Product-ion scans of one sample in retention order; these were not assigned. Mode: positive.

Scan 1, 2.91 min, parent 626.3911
623.045 (100), 624.047 (37), 133.089 (31), 177.116 (21), 541.019 (19), 102.069 (16), 124.083 (11), 622.042 (8), 155.101 (7), 166.092 (6), 394.980 (6), 146.095 (6), 540.015 (5), 559.033 (5), 168.109 (5), 188.105 (5), 479.004 (4), 478.002 (4), 221.143 (4), 415.977 (4), 331.957 (4), 274.934 (4), 542.022 (4), 175.098 (4), 413.983 (3), 255.126 (3), 144.080 (3), 393.978 (3), 247.936 (3), 229.160 (3), 623.863 (3), 477.001 (3), 117.092 (2), 414.995 (2), 480.001 (2), 199.128 (2)

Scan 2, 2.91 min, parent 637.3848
133.090 (100), 177.115 (71), 144.079 (68), 188.106 (35), 166.093 (30), 124.083 (28), 175.099 (15), 134.091 (15), 102.071 (15), 221.141 (14), 178.117 (13), 602.036 (12), 210.122 (12), 463.262 (12), 233.169 (12), 331.176 (11), 634.355 (10), 146.096 (10), 567.302 (10), 131.073 (9), 341.173 (9), 245.140 (9), 380.172 (9), 353.234 (9), 141.104 (8), 200.145 (8), 525.303 (8), 265.167 (8), 149.074 (8), 321.136 (8), 551.320 (8), 354.155 (7), 568.299 (7)

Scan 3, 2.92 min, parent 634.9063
133.088 (100), 177.115 (59), 144.078 (38), 124.082 (24), 221.143 (20), 188.105 (20), 166.095 (16), 155.104 (16), 113.061 (13), 199.105 (13), 110.072 (12), 136.077 (12), 328.203 (11), 546.808 (11), 129.101 (11), 571.399 (11), 219.148 (11), 157.019 (11), 219.125 (10), 102.070 (10), 159.103 (10), 260.110 (10), 469.651 (10), 136.052 (10), 178.117 (9), 294.011 (9), 535.311 (9), 633.353 (9), 309.176 (9), 186.090 (9), 524.291 (9), 452.253 (9), 120.082 (9)

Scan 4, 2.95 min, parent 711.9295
133.086 (100), 177.113 (64), 144.078 (34), 166.092 (28), 102.068 (24), 221.142 (23), 124.081 (20), 155.099 (19), 214.120 (16), 146.095 (11), 131.072 (11), 212.106 (10), 188.105 (9), 175.096 (8), 244.169 (8), 210.117 (8), 375.196 (8), 178.115 (7), 199.125 (6), 219.123 (6), 265.164 (6), 111.074 (5), 243.120 (5), 353.215 (5), 117.092 (5), 157.086 (5), 168.109 (5), 232.130 (5), 435.221 (4)

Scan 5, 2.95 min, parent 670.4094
133.087 (100), 177.111 (51), 155.099 (41), 124.082 (40), 134.088 (29), 325.162 (28), 323.154 (25), 667.380 (24), 337.167 (24), 335.187 (23), 379.141 (23), 431.312 (23), 146.092 (23), 316.200 (23), 480.006 (23), 569.553 (22), 216.104 (22), 368.171 (21), 329.152 (21), 253.126 (21), 114.067 (20), 177.144 (20), 321.176 (20), 451.993 (20), 471.202 (20), 199.128 (20), 600.387 (20), 255.112 (19), 120.083 (19), 229.126 (19), 337.140 (19), 345.849 (19), 357.186 (19), 241.137 (19), 309.213 (19), 393.857 (19)

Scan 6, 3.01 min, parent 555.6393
133.082 (100), 177.107 (58), 144.073 (51), 102.066 (29), 166.085 (26), 124.077 (23), 221.132 (20), 481.246 (14), 188.099 (14), 146.091 (12), 437.223 (11), 160.041 (11), 168.103 (10), 349.175 (9), 218.093 (8), 393.199 (8), 134.087 (8), 210.111 (8), 149.082 (7), 182.055 (7), 325.151 (7), 525.274 (7), 111.069 (6), 159.095 (6), 507.266 (6)

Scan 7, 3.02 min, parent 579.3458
133.086 (100), 177.112 (48), 102.067 (30), 124.080 (25), 221.137 (21), 146.093 (17), 166.090 (16), 155.099 (14), 144.076 (13), 111.073 (10), 117.091 (8), 188.103 (8), 152.058 (7), 175.098 (7), 138.031 (6), 131.066 (5), 134.089 (5), 159.103 (5), 196.085 (4), 481.260 (4), 265.165 (4), 115.074 (4), 137.063 (4), 243.119 (4), 178.114 (4), 277.095 (3), 168.106 (3), 331.174 (3), 437.232 (3), 232.130 (3), 463.252 (3)

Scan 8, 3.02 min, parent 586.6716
133.085 (100), 177.111 (70), 144.076 (43), 584.988 (28), 124.081 (23), 166.090 (23), 102.068 (22), 343.166 (21), 146.093 (20), 584.653 (20), 221.138 (20), 210.115 (13), 188.102 (11), 265.162 (11), 393.210 (10), 349.180 (9), 569.319 (9), 155.098 (8), 131.070 (8), 558.014 (8), 305.159 (8), 168.105 (8), 331.171 (8), 437.237 (8), 375.201 (7), 190.118 (7), 287.143 (6), 481.262 (6), 277.095 (6)

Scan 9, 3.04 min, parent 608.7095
133.088 (100), 177.114 (60), 124.082 (43), 102.069 (41), 166.092 (28), 155.100 (20), 144.079 (19), 221.143 (15), 146.094 (14), 134.091 (8), 152.061 (8), 168.110 (8), 122.067 (7), 174.074 (7), 178.119 (7), 131.071 (7), 117.092 (6), 233.073 (6), 175.098 (5), 437.230 (5), 177.145 (5), 227.107 (5), 254.144 (5), 188.107 (5), 110.075 (5), 251.087 (5), 138.040 (5), 101.059 (5), 111.075 (4), 375.200 (4), 505.275 (4), 283.177 (4), 224.136 (4), 277.113 (4)

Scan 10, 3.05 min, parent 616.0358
133.088 (100), 177.114 (58), 144.079 (53), 124.083 (51), 166.092 (34), 102.068 (33), 146.094 (30), 614.013 (20), 188.105 (17), 221.140 (17), 168.107 (15), 155.103 (15), 137.060 (15), 232.134 (13), 347.174 (13), 183.116 (13), 614.351 (12), 190.124 (10), 138.035 (10), 254.145 (10), 210.120 (10), 323.151 (10), 223.096 (9), 479.260 (9), 569.324 (9), 599.359 (9), 437.242 (9), 613.347 (9), 570.323 (9), 291.187 (9)

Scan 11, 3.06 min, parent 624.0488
622.042 (100), 540.016 (11), 477.997 (6), 558.026 (4), 393.977 (3), 476.001 (3), 455.995 (2)

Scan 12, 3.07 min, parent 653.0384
133.081 (100), 102.064 (40), 177.105 (39), 144.072 (28), 124.077 (27), 166.084 (22), 155.093 (22), 146.089 (22), 175.087 (17), 221.131 (15), 188.098 (14), 168.099 (12), 178.108 (12), 113.056 (10), 107.006 (9), 117.086 (8), 131.067 (8), 247.134 (7), 481.247 (7), 199.118 (7), 265.152 (7), 437.230 (6), 203.080 (6), 202.077 (6), 129.097 (6), 137.049 (6), 243.114 (6), 425.170 (6), 233.061 (6), 341.138 (6), 525.271 (6), 287.144 (6), 209.070 (6), 260.102 (6), 399.220 (6), 134.085 (5)

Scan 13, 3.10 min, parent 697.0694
133.083 (100), 177.105 (87), 102.064 (56), 146.090 (56), 124.079 (48), 221.132 (43), 120.081 (27), 131.054 (26), 159.098 (25), 155.098 (25), 144.073 (24), 166.088 (24), 472.162 (23), 168.108 (21), 295.113 (19), 190.113 (19), 155.066 (18), 210.105 (18), 265.157 (17), 532.281 (17), 371.216 (17), 337.156 (16), 588.880 (16), 176.969 (15), 209.754 (15), 174.071 (15), 222.093 (15), 377.022 (15), 297.138 (15), 207.088 (14), 231.048 (14), 393.184 (14), 226.084 (14), 256.124 (14), 449.207 (13), 553.006 (13)

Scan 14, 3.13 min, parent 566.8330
133.085 (100), 124.079 (65), 102.066 (54), 177.110 (53), 144.075 (36), 146.094 (21), 134.088 (18), 155.099 (16), 188.103 (13), 295.146 (13), 221.136 (11), 243.116 (10), 152.059 (9), 166.086 (9), 147.037 (9), 184.072 (9), 168.101 (9), 189.040 (9), 175.094 (8), 349.174 (8), 115.073 (8), 117.089 (8), 178.113 (7), 210.112 (7), 49.929 (7), 182.062 (7), 479.248 (6), 137.065 (6), 375.205 (6), 161.060 (6), 305.149 (6), 358.170 (6), 123.081 (6), 327.202 (6), 512.250 (6), 133.064 (6)

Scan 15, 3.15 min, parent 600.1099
133.086 (100), 102.067 (59), 177.112 (52), 124.080 (51), 146.093 (26), 144.076 (25), 155.098 (24), 166.089 (15), 168.105 (14), 134.089 (13), 221.138 (13), 175.095 (12), 131.070 (10), 188.102 (10), 111.073 (9), 115.077 (8), 178.114 (7), 117.091 (7), 147.096 (6), 199.124 (6), 147.035 (6), 160.044 (6), 254.141 (6), 159.103 (5), 393.208 (5), 277.095 (5), 113.058 (5), 219.120 (5), 569.312 (5), 232.128 (5), 110.072 (5), 138.032 (4), 190.119 (4), 523.273 (4), 265.157 (4), 204.073 (4)

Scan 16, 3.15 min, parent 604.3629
133.086 (100), 177.111 (84), 144.077 (49), 102.068 (34), 166.090 (33), 124.080 (29), 210.114 (21), 146.093 (20), 221.138 (20), 131.071 (14), 393.216 (13), 525.292 (11), 188.104 (11), 147.038 (11), 168.106 (10), 235.794 (10), 134.089 (10), 155.099 (10), 437.235 (9), 111.073 (9), 140.031 (9), 199.126 (8), 349.176 (8), 137.063 (7), 249.042 (7), 161.061 (7), 199.094 (7), 243.121 (7), 190.120 (7), 181.084 (7), 204.068 (7), 135.093 (7), 182.061 (6), 481.261 (6), 104.051 (6), 115.074 (6)

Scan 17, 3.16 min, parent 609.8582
133.085 (100), 124.080 (56), 177.111 (51), 102.067 (46), 146.094 (27), 221.138 (19), 144.077 (18), 155.098 (17), 166.090 (13), 131.070 (8), 175.096 (7), 168.103 (7), 190.118 (7), 199.125 (6), 174.073 (6), 437.241 (5), 265.164 (5), 210.116 (4), 165.082 (4), 232.128 (4), 111.074 (4), 134.089 (4), 117.090 (4), 137.062 (4), 254.143 (4), 435.217 (4), 196.090 (4), 178.116 (3), 277.095 (3), 526.296 (3), 493.266 (3), 113.062 (3), 157.085 (3), 283.177 (3)

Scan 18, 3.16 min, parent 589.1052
133.086 (100), 102.067 (92), 124.079 (77), 177.112 (45), 249.118 (27), 137.060 (24), 188.102 (24), 146.093 (22), 239.065 (21), 311.148 (20), 166.089 (19), 144.079 (19), 196.086 (17), 475.983 (16), 257.106 (15), 569.310 (15), 393.217 (14), 265.162 (14), 437.239 (14), 375.198 (13), 335.145 (13), 174.071 (12), 331.171 (12), 180.823 (12), 168.058 (12), 120.088 (12), 221.140 (11), 292.133 (11), 124.105 (11), 126.041 (11), 146.069 (11), 80.082 (11), 132.855 (11), 456.251 (11), 559.005 (11), 244.165 (11)

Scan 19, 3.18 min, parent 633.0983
133.079 (100), 102.062 (58), 177.102 (58), 124.074 (43), 146.086 (29), 155.090 (21), 144.069 (20), 166.080 (13), 178.107 (10), 188.092 (10), 168.098 (9), 221.126 (9), 131.063 (7), 284.125 (6), 117.085 (6), 134.081 (6), 175.085 (6), 113.054 (6), 160.036 (5), 210.107 (4), 159.094 (4), 111.066 (4), 137.055 (3), 157.077 (3), 115.069 (3), 327.184 (3), 375.175 (3), 161.056 (3), 89.055 (3), 265.149 (3), 350.164 (3), 331.159 (3), 303.104 (3), 152.053 (3), 430.309 (3), 371.210 (3)

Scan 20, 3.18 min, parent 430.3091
430.307 (100), 128.065 (14), 152.049 (9), 174.063 (8), 126.035 (8), 133.077 (7), 161.122 (7), 163.141 (7), 156.091 (7), 255.196 (7), 173.120 (6), 211.054 (6), 177.100 (6), 155.061 (6), 135.112 (6), 147.109 (6), 306.136 (5), 138.023 (5), 227.085 (5), 149.129 (5), 48.029 (5), 151.980 (5), 350.137 (5), 399.169 (5), 413.359 (5), 261.066 (5), 199.140 (5), 287.027 (5), 359.161 (5), 425.215 (5), 310.924 (4), 99.072 (4), 147.036 (4), 341.124 (4), 233.058 (4), 271.009 (4)

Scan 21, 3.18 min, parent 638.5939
133.078 (100), 177.101 (79), 144.068 (40), 124.073 (39), 102.061 (39), 166.080 (33), 146.086 (29), 168.097 (24), 221.127 (20), 188.093 (20), 155.091 (19), 349.163 (14), 131.061 (13), 305.142 (11), 525.262 (9), 117.084 (9), 277.081 (9), 210.103 (9), 375.174 (9), 523.253 (8), 152.050 (8), 569.286 (8), 137.056 (8), 134.081 (8), 113.053 (7), 89.056 (7), 265.149 (7), 613.314 (7), 206.054 (7), 212.123 (7), 232.115 (7), 138.023 (7), 175.086 (7), 601.987 (7), 211.080 (7), 149.075 (6)

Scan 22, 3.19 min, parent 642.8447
133.079 (100), 177.102 (49), 124.074 (38), 102.062 (33), 146.086 (18), 155.090 (18), 144.069 (12), 168.098 (12), 221.125 (9), 166.080 (7), 175.086 (7), 178.105 (6), 131.064 (5), 113.053 (5), 525.265 (5), 134.085 (5), 117.084 (4), 174.063 (4), 160.035 (4), 210.105 (4), 159.090 (4), 199.112 (4), 265.149 (4), 157.076 (3), 481.234 (3), 182.050 (3), 111.067 (3), 601.993 (3), 89.058 (3), 151.057 (3), 349.159 (3), 437.206 (3), 188.094 (2), 190.111 (2), 115.067 (2)

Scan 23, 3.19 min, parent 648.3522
133.079 (100), 177.102 (87), 144.069 (56), 124.075 (56), 102.062 (55), 166.081 (39), 155.090 (38), 221.126 (34), 146.087 (31), 188.092 (23), 210.103 (19), 138.025 (17), 168.099 (16), 190.108 (16), 131.064 (15), 437.213 (13), 569.287 (11), 349.164 (11), 178.107 (10), 375.181 (9), 283.161 (9), 239.138 (9), 481.243 (9), 134.081 (9), 393.186 (8), 174.064 (8), 187.082 (8), 117.085 (8), 159.092 (8), 137.056 (8), 203.091 (7), 199.085 (7), 111.072 (7), 193.102 (7), 199.114 (7), 331.162 (7)

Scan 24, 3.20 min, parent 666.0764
133.071 (100), 177.091 (57), 124.066 (48), 102.056 (41), 146.077 (24), 144.060 (17), 155.081 (17), 221.112 (13), 168.087 (10), 188.080 (9), 166.070 (8), 131.055 (7), 199.100 (7), 117.078 (7), 175.076 (7), 159.082 (6), 111.061 (6), 134.074 (6), 178.093 (5), 190.098 (5), 210.093 (5), 113.046 (4), 254.114 (4), 157.066 (4), 115.062 (4), 265.134 (4), 393.167 (4), 232.101 (3), 137.046 (3), 160.027 (3), 138.014 (3), 283.142 (3), 89.049 (3), 223.128 (3), 375.161 (3), 569.246 (3)

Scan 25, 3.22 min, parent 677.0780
133.071 (100), 177.091 (50), 102.056 (46), 124.066 (43), 146.076 (23), 155.082 (18), 221.113 (15), 144.061 (13), 166.071 (11), 113.047 (7), 131.053 (7), 175.075 (6), 168.086 (6), 188.080 (6), 117.078 (6), 178.095 (5), 210.091 (5), 111.060 (4), 160.027 (4), 134.075 (4), 138.015 (4), 130.030 (4), 232.100 (4), 254.112 (3), 196.064 (3), 159.082 (3), 157.063 (3), 265.132 (3), 182.041 (3), 283.145 (2), 147.077 (2), 199.072 (2), 292.106 (2), 393.164 (2), 204.052 (2), 219.100 (2)

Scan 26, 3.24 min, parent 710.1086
133.073 (100), 177.095 (58), 102.058 (49), 124.068 (36), 146.079 (29), 155.084 (16), 144.063 (12), 168.090 (11), 221.117 (10), 131.057 (8), 166.074 (8), 159.085 (7), 265.137 (7), 134.077 (7), 178.097 (7), 175.079 (6), 111.063 (6), 117.080 (6), 188.085 (6), 199.107 (5), 210.096 (4), 113.049 (4), 190.101 (4), 139.036 (4), 161.100 (3), 145.072 (3), 160.031 (3), 137.051 (3), 569.255 (3), 157.071 (3), 347.133 (3), 701.318 (2), 222.121 (2), 613.284 (2), 219.098 (2), 481.215 (2)

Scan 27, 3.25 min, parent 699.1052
133.073 (100), 177.094 (51), 102.058 (36), 124.068 (31), 146.079 (21), 155.084 (19), 221.118 (14), 175.076 (12), 131.058 (11), 168.091 (11), 233.048 (9), 166.076 (8), 178.097 (6), 134.076 (6), 232.104 (5), 621.960 (5), 111.062 (5), 188.082 (5), 117.080 (5), 144.062 (4), 164.082 (4), 265.138 (4), 179.107 (4), 360.158 (4), 349.142 (4), 136.062 (4), 210.096 (4), 339.269 (4), 485.123 (4), 277.070 (4), 196.067 (4), 372.152 (4), 137.051 (4), 235.061 (3), 113.050 (3), 189.020 (3)

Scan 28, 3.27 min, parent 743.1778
133.082 (100), 102.064 (58), 177.107 (55), 124.077 (45), 146.089 (33), 155.094 (26), 221.131 (17), 168.101 (15), 166.086 (11), 144.073 (10), 178.109 (9), 199.120 (9), 117.088 (9), 175.091 (8), 113.055 (7), 134.088 (6), 131.066 (6), 115.072 (6), 190.114 (5), 138.028 (4), 111.072 (4), 219.116 (4), 254.137 (4), 265.157 (4), 188.097 (4), 174.068 (4), 159.097 (3), 137.049 (3), 156.097 (3), 165.078 (3), 160.040 (3), 210.112 (3), 190.090 (3), 203.119 (3), 157.080 (3), 234.140 (3)

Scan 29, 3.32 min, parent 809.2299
133.085 (100), 177.110 (52), 102.066 (44), 124.079 (42), 146.092 (26), 155.097 (21), 175.092 (13), 168.105 (12), 221.135 (12), 144.075 (10), 178.114 (9), 166.088 (9), 134.088 (8), 113.059 (7), 117.090 (7), 188.100 (6), 190.116 (6), 219.117 (6), 265.161 (6), 210.113 (6), 131.066 (5), 199.124 (5), 218.097 (5), 137.061 (4), 159.099 (4), 115.074 (4), 232.126 (4), 161.114 (4), 111.071 (4), 243.149 (3), 203.121 (3), 164.104 (3), 184.069 (3), 138.031 (3), 151.055 (3), 160.044 (3)

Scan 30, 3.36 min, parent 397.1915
219.998 (100), 204.004 (97), 206.002 (45), 205.009 (32), 169.043 (31), 115.943 (28), 221.998 (18), 287.908 (18), 130.003 (17), 220.995 (16), 116.959 (14), 191.978 (13), 226.102 (13), 146.070 (13), 337.163 (13), 267.963 (12), 339.195 (12), 180.979 (12), 197.093 (12), 293.136 (11), 185.035 (11), 195.042 (11), 301.143 (11), 132.074 (11), 191.079 (11), 267.853 (11), 333.901 (11), 197.965 (10), 143.032 (10), 191.940 (10), 147.095 (10), 171.012 (10), 173.033 (10), 361.208 (10), 277.949 (10), 144.998 (9)

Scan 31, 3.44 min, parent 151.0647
105.063 (100), 91.048 (46), 103.047 (43), 133.056 (18), 107.078 (18), 92.052 (12), 106.066 (10), 104.051 (6), 123.072 (4), 93.061 (3), 106.863 (3), 102.060 (2), 72.945 (2), 109.002 (2), 134.058 (2), 79.059 (2), 109.083 (2), 127.046 (2)

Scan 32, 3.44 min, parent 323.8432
133.056 (100), 138.995 (23), 305.170 (22), 149.072 (19), 134.061 (18), 153.013 (16), 247.034 (15), 99.039 (14), 173.045 (14), 107.077 (12), 189.007 (12), 167.073 (12), 225.028 (12), 243.033 (12), 121.052 (11), 151.065 (11), 189.031 (11), 209.029 (10), 264.013 (10), 193.054 (10), 207.019 (10), 175.019 (10), 125.024 (9), 109.056 (9), 123.033 (8), 157.007 (8), 227.038 (8), 119.078 (8), 173.132 (8), 185.123 (8), 187.010 (8), 215.097 (8), 242.863 (8), 149.933 (7), 244.014 (7), 131.063 (7)

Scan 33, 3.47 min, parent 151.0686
105.065 (100), 91.050 (82), 92.053 (26), 107.081 (24), 103.050 (23), 133.059 (15), 106.069 (14), 104.055 (8), 134.062 (4), 105.014 (3), 133.089 (3), 93.057 (3), 124.080 (3), 108.085 (3), 149.077 (3), 135.028 (3), 151.068 (2), 123.074 (2)

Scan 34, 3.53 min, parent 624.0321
622.029 (100), 540.004 (12), 477.988 (4), 558.014 (4), 393.969 (3), 475.991 (3), 624.033 (2), 455.984 (2), 415.970 (2)

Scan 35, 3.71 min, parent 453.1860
453.186 (100), 157.015 (17), 129.101 (16), 112.095 (12), 175.029 (11), 295.112 (11), 269.068 (10), 160.050 (10), 197.067 (10), 150.067 (10), 341.158 (10), 212.137 (10), 251.128 (10), 300.122 (10), 185.059 (9), 149.014 (9), 164.076 (9), 183.093 (9), 312.939 (9), 187.117 (9), 185.089 (9), 393.339 (9), 205.087 (9), 243.048 (9), 317.176 (9), 156.965 (9), 238.101 (9), 211.099 (9), 257.069 (8), 260.106 (8), 343.096 (8), 393.211 (8), 129.992 (8), 136.933 (8), 263.141 (8), 293.138 (8)

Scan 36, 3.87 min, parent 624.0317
622.029 (100), 540.004 (13), 477.987 (6), 558.015 (5), 393.969 (3), 475.991 (3), 455.986 (3), 624.031 (2), 413.974 (2)

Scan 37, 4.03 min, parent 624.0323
622.028 (100), 540.004 (15), 477.987 (6), 393.969 (5), 558.015 (5), 475.991 (4), 455.985 (3), 415.971 (3), 331.951 (3), 413.974 (2), 541.005 (2), 624.031 (2)

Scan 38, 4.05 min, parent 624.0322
622.029 (100), 540.004 (12), 477.987 (5), 558.015 (5), 393.968 (3), 455.985 (3), 475.991 (3), 624.032 (3), 331.952 (2)

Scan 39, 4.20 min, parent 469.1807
469.180 (100), 133.062 (21), 134.065 (11), 181.088 (11), 221.111 (10), 319.111 (10), 451.163 (9), 235.128 (9), 321.004 (8), 109.067 (8), 129.101 (8), 185.016 (8), 311.268 (8), 364.104 (8), 112.087 (7), 227.059 (7), 292.999 (7), 151.148 (7), 242.008 (7), 166.982 (7), 263.064 (7), 219.060 (7), 296.200 (7), 122.071 (7), 376.119 (7), 215.144 (7), 247.081 (7), 142.979 (7), 217.198 (7), 424.166 (7), 151.072 (7), 266.911 (7), 336.180 (7), 389.168 (7), 112.988 (6), 196.050 (6)

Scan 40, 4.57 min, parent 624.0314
622.029 (100), 540.005 (11), 477.988 (5), 558.014 (4), 393.969 (3), 475.992 (3), 624.030 (2), 455.986 (2), 413.975 (2)

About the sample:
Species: Homo sapiens
Acquired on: maXis
Run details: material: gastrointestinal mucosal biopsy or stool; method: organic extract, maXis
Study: Human dataset
Keywords: Human, Gastrointestinal tract
